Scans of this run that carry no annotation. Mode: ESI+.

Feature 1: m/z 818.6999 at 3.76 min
strong (>30%): 401.3411
medium (5-30%): 801.6713
weak (<5%): 800.5516

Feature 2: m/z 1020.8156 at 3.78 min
strong (>30%): 1020.8134 820.6495
medium (5-30%): 620.4836 821.1542
weak (<5%): 821.1284 620.9813

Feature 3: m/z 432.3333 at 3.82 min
strong (>30%): 415.2119 432.3303 119.0851
medium (5-30%): 355.2831 135.0798 159.0637 281.1378 415.3482
weak (<5%): 397.3012 154.1212 133.0869 414.3301 397.3256 107.0843 397.2116 177.1080 88.1116

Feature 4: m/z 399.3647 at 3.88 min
strong (>30%): 399.3610
medium (5-30%): 381.3512
weak (<5%): 227.1779 175.0158 338.9665 245.1885 273.2564 215.1822 213.1630 317.1134 201.1653 233.1889 259.2423 229.1962 173.1305 59.0622 299.1626 199.0754 269.2341 133.1038 147.1188 149.1304 256.9662 161.1329 159.1153 271.2423 255.2069 219.2146

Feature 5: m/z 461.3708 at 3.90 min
strong (>30%): 426.3788 452.8490 71.0621 402.3429 383.3281 444.3364 318.1986 443.3838
medium (5-30%): 401.3311 133.0854 388.2523 59.0624 384.3183 444.3801 89.0606 408.3740 177.1119 415.3755 184.0677 303.1403 401.3520 155.0949 121.0999 365.3143 190.1649 311.2926 403.3131 135.1186

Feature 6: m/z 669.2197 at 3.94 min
strong (>30%): 669.2208
medium (5-30%): 279.0902 59.0627 609.3098 606.9033 219.1714 413.2698
weak (<5%): 607.1866 607.3467 184.0737 278.1476 652.3412 652.3665 609.2142 551.2881 609.3684 219.1856 652.2962 651.2945 609.1602 391.2827

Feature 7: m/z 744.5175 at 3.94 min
strong (>30%): 744.5141
medium (5-30%): 726.5090 184.0731
weak (<5%): 354.3357 727.3929 466.3681 354.4144 561.4365 685.4585 603.5412 727.5568 629.5377 391.2793 354.3692 465.3813 149.0216

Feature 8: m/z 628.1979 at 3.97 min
strong (>30%): 371.0989 628.1915 355.0685
medium (5-30%): 445.1173 223.0625 341.0164 429.0849 266.9977 281.0485 297.0812 238.1521 611.1685 453.3606 207.0314
weak (<5%): 611.3144 414.2710 593.1691 593.1447 389.1162 241.0753 147.0659 413.2576

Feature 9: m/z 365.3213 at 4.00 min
strong (>30%): 365.3221
medium (5-30%): 320.2964 159.1162 257.2198 225.1651
weak (<5%): 312.2438 157.0973 309.2569 147.1188 213.1677 211.1550 183.1140 213.1584 320.2828 161.1304 157.1104 91.0527

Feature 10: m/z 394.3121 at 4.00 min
strong (>30%): 151.0282 150.0264 149.0232 152.0313
medium (5-30%): 169.0385 281.1670 282.1651 168.0380 170.0397 167.0328
weak (<5%): 71.0882 57.0733 114.1370 113.1320 263.1560 264.1619 280.1655 262.1485

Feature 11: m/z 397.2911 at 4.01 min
strong (>30%): 397.2914
medium (5-30%): 285.1697 155.0340 173.0426
weak (<5%): 379.2988 137.1476 379.3194 109.0989 379.3442

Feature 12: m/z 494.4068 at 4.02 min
strong (>30%): 102.1288 494.4062 103.1325
medium (5-30%): 104.0731 393.2915 476.2298 392.2918 149.0214 60.0867 392.2682
weak (<5%): 476.3512 103.0877 322.3517 151.0358 391.2765 169.0384 351.3489 150.0276

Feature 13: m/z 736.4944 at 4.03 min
strong (>30%): 184.0690 413.2590 413.2753 185.0720 59.0651 718.5818
medium (5-30%): 393.3018 346.2404 186.0776 718.4986

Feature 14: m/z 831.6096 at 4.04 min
strong (>30%): 413.2656 831.6092
medium (5-30%): 441.3304 441.2985
weak (<5%): 813.5914 813.5525

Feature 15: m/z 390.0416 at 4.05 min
strong (>30%): 149.0232 279.1621 167.0317
medium (5-30%): 261.1494
weak (<5%): 69.0687

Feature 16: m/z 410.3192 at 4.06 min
strong (>30%): 393.2892 149.0228 150.0264 151.0277
medium (5-30%): 168.0346 281.1619 167.0334 169.0381 280.1631
weak (<5%): 263.1537 392.2924 71.0861 113.1313 72.0895 114.1372 261.1496

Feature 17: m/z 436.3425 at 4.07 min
strong (>30%): 436.3416 391.2810 149.0226
medium (5-30%): 167.0320 279.1567
weak (<5%): 261.1483 383.3230 419.3188 401.3322 113.1319 401.3522 71.0863 275.1642

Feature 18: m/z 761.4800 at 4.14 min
strong (>30%): 761.4841 219.1729
medium (5-30%): 744.4604
weak (<5%): 184.0723 743.5320 179.1064 688.3973 602.4840 203.1411

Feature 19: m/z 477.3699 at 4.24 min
strong (>30%): 477.3694
medium (5-30%): 59.0629
weak (<5%): 149.0229 391.2705 460.2823 86.0726 400.3235 417.2816 442.3745 88.1114 417.2936 391.2893 460.3131 459.3545 435.2256 401.3490 87.0734 329.1618 86.0991 459.4014 426.3771 71.0860 137.0609 133.1027 335.2742 147.1160

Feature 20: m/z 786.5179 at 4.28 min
strong (>30%): 786.5190
medium (5-30%): 184.0730
weak (<5%): 768.5513 727.4632 727.4326 768.4965 645.5369 768.5711 768.5824 550.3176 286.2514 601.5344 59.0620 768.5089 654.5097 414.2540 603.4485 332.1735 728.4205 726.3878 396.2947 568.3205 495.2134

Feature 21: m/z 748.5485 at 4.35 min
strong (>30%): 748.5455
medium (5-30%): 730.5367 184.0707
weak (<5%): 589.4901 746.1659

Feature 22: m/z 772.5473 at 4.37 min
strong (>30%): 772.5453
medium (5-30%): 754.5330 184.0721
weak (<5%): 613.4758 631.4980 589.4758 382.3562

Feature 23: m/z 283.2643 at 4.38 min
strong (>30%): 198.1246 114.9634 283.2611 182.1269 171.0263 196.1410 223.0843 219.2064
medium (5-30%): 162.9928 241.1667 135.1117 237.2266 57.0731 180.9735 153.0346 67.0619 265.1819 223.1623 154.0831 98.0265 97.0990 140.0741 125.0406

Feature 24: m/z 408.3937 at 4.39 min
strong (>30%): 149.0228 391.2808
medium (5-30%): 167.0343 279.1593
weak (<5%): 261.1489 113.1309 408.3917 71.0876

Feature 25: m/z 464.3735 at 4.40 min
strong (>30%): 464.3689 423.3263 74.0987
medium (5-30%): 88.1091 406.3044
weak (<5%): 149.0270 447.4030 423.2661 419.3146 59.0623 81.0717 391.2750 86.0716

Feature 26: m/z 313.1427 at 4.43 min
strong (>30%): 149.0229 313.1426 91.0551
medium (5-30%): 205.0849 296.3401 257.2617
weak (<5%): 253.1648 65.0417 142.0848 212.1251 59.0623 170.1153

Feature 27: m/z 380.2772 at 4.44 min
strong (>30%): 102.1275
medium (5-30%): 251.0397
weak (<5%): 345.1998 60.0841 205.0840 149.0205 363.3137 362.2983 338.9569 251.0524 298.3089 279.1617 195.1275 345.3230

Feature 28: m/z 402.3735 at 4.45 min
strong (>30%): 402.3694 385.3423
medium (5-30%): 367.3399 384.3386 385.3644 301.1422 147.1176
weak (<5%): 384.3670 367.2836 123.1153 385.2193 385.2945 213.1624 342.0914 148.1201 233.2197 173.1342 95.0861 59.0629 257.0060 88.1203 171.1191 161.1240 109.1009

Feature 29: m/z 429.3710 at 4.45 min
strong (>30%): 429.3650
medium (5-30%): 383.3421
weak (<5%): 59.0615 411.3871 394.3928 411.3687 412.3338 325.3785 142.0831 221.1436 205.1681 185.1304 88.1130 97.1027 159.1165 135.1180

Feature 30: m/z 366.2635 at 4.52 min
strong (>30%): 88.1130 366.2629
weak (<5%): 284.2962 279.0905

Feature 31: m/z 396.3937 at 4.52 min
strong (>30%): 59.0636 396.3966
weak (<5%): 118.1204 338.3361 351.3514 361.3511

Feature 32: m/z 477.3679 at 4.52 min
strong (>30%): 477.3624 417.1656 59.0629 335.1781
medium (5-30%): 279.1100 361.0913 436.3034 271.2120 215.1422 376.2881 223.0520 305.0309 460.2884 243.1720
weak (<5%): 361.1091 147.1119 419.3333 57.0713 215.1531 213.1563 86.0958 165.0353

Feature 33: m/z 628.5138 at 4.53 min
strong (>30%): 628.5189
medium (5-30%): 485.3503 453.3591 611.4816 359.2069 611.5042
weak (<5%): 350.3406 133.0885 371.1011 611.5359 165.0843 291.2216 611.4224 414.2748 209.1223 359.1934 177.1273 593.1564 141.0941 350.3613 85.1066

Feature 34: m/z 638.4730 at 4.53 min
strong (>30%): 621.3076
medium (5-30%): 301.1390
weak (<5%): 377.0889 321.0230 223.0485

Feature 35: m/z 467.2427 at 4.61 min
strong (>30%): 467.2423
medium (5-30%): 426.3427
weak (<5%): 425.3411 324.3191 449.3875 59.0644 362.9757 426.3861 57.0723 450.4593

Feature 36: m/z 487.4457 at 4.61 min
strong (>30%): 427.2561 427.2400 209.0794 59.0663 470.3340 59.0627
medium (5-30%): 97.0778

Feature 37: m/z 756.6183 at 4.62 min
strong (>30%): 756.6091
medium (5-30%): 738.4979
weak (<5%): 597.4952 184.0739 615.5165 698.4807 571.4437 697.4940 273.2493 141.1618 449.3565 313.2684 309.2337 573.4628 493.3520 615.4834 615.5391 117.0886 269.2170 573.4246

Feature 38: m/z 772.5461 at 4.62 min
strong (>30%): 772.5466
medium (5-30%): 754.5353 184.0723
weak (<5%): 589.4754 713.4624 613.4884 631.5095

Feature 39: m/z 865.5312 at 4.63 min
strong (>30%): 865.5237
medium (5-30%): 219.1732 606.2321 620.2949 662.3074 481.2382 505.2249
weak (<5%): 847.5806 184.0710 163.1111 588.5021 606.2574 407.2507 662.3278 847.6102 814.5330 505.2538 848.5506 806.4744 806.5305 805.4687 802.5112 786.5460 736.3689 662.3469 587.3837 565.4903 481.2147

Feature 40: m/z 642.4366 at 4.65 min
strong (>30%): 625.3209 625.4022 642.4374
medium (5-30%): 513.1943 512.2009 505.3517 119.0861 385.2871 569.2547
weak (<5%): 624.3091 607.4938 568.2686 625.4957 456.1158 239.2439 225.0594 336.1703 457.1219 455.1157 355.1990

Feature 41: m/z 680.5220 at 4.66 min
strong (>30%): 680.5200 621.3101 59.0630 184.0733
medium (5-30%): 509.1839 565.2472 678.1927 60.0652

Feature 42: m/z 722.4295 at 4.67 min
strong (>30%): 722.4279 621.3088
medium (5-30%): 102.1277
weak (<5%): 509.1868 565.2441 184.0715 101.1073

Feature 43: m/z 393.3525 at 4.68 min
strong (>30%): 393.3502 149.0222 150.0251 151.0280
medium (5-30%): 311.2769 280.1635 281.1651 169.0362 168.0360 227.1833 167.0339 241.1893 187.1471
weak (<5%): 121.0274 114.1377 201.1594 71.0865 375.3789 159.1142 203.1773 281.2231 279.1677 283.2465 173.1317 243.2145 237.1620 185.1337 199.1414

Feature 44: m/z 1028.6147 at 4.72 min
strong (>30%): 621.3068 638.3340
medium (5-30%): 1028.6022 565.2463 509.1794

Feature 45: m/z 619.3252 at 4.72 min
strong (>30%): 478.4209
medium (5-30%): 602.4250

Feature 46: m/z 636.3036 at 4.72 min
strong (>30%): 621.3038
medium (5-30%): 565.2480 619.2940 509.1873 495.4430 521.4618 495.4281 184.0739

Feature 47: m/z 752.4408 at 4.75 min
strong (>30%): 752.4387 132.1378
medium (5-30%): 184.0720 478.3196
weak (<5%): 734.5463 185.0757 621.2980 132.1164 311.2590

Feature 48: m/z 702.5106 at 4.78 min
strong (>30%): 702.5046
medium (5-30%): 184.0726 371.1015 355.0682 445.1205 429.0894 341.0178 644.2963 643.2872
weak (<5%): 281.0504 667.1713 223.0643 266.9995 297.0821 207.0331 685.1815 519.1362 463.1302 315.0910 503.1125 430.0822 147.0656 124.9995

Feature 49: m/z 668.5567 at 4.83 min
strong (>30%): 668.5659
medium (5-30%): 623.3138 627.3150 651.4335
weak (<5%): 651.3744 645.3260 89.0605 161.1193 141.1625 119.0836 339.2831 423.3300 627.3503 273.2571 610.3497 627.3390 317.2569 185.1874 405.3248 223.1666 355.2899 651.4100 623.3555 273.2466 221.1397 71.0887 59.0654 133.0815

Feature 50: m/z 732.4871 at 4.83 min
strong (>30%): 547.4707 591.4949 573.4921 184.0737 714.5187
medium (5-30%): 339.2917 714.4847 111.0904 673.4298 311.2633 313.2760 419.3290 337.2599 337.2744

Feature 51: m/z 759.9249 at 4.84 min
strong (>30%): 184.0747 741.5557 520.5071 618.5073 600.5104 366.1290 741.5250 274.0977 576.4542
medium (5-30%): 605.3752 750.9384 392.2961 657.2307 336.2151 742.5438 264.2646 59.0654 144.0646 292.1035 600.4869

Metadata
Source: Homo sapiens
Study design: Lipidomics of HuH-7_Lok liver cells with stable overexpression of NAFLD-associated genes (TM6SF2 wild type and E167K variant) or antisense knockdown, grown in delipidated serum medium and loaded with oleic acid. The design compares variant and wild-type overexpression with vector controls, and knockdown with scrambled controls.
Genotype: LOC antisense knockdown
Medium: delipidated serum DMEM
Dose: 200 uM
Time: 24 hours
Material: cells
Method: positive mode QTOF
Strain: HuH-7_Lok
Treatment: BSA-oleic acid
Dataset: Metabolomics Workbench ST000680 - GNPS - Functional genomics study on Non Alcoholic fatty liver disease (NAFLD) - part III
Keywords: Metabolomics Workbench, ST000680, MS analysis
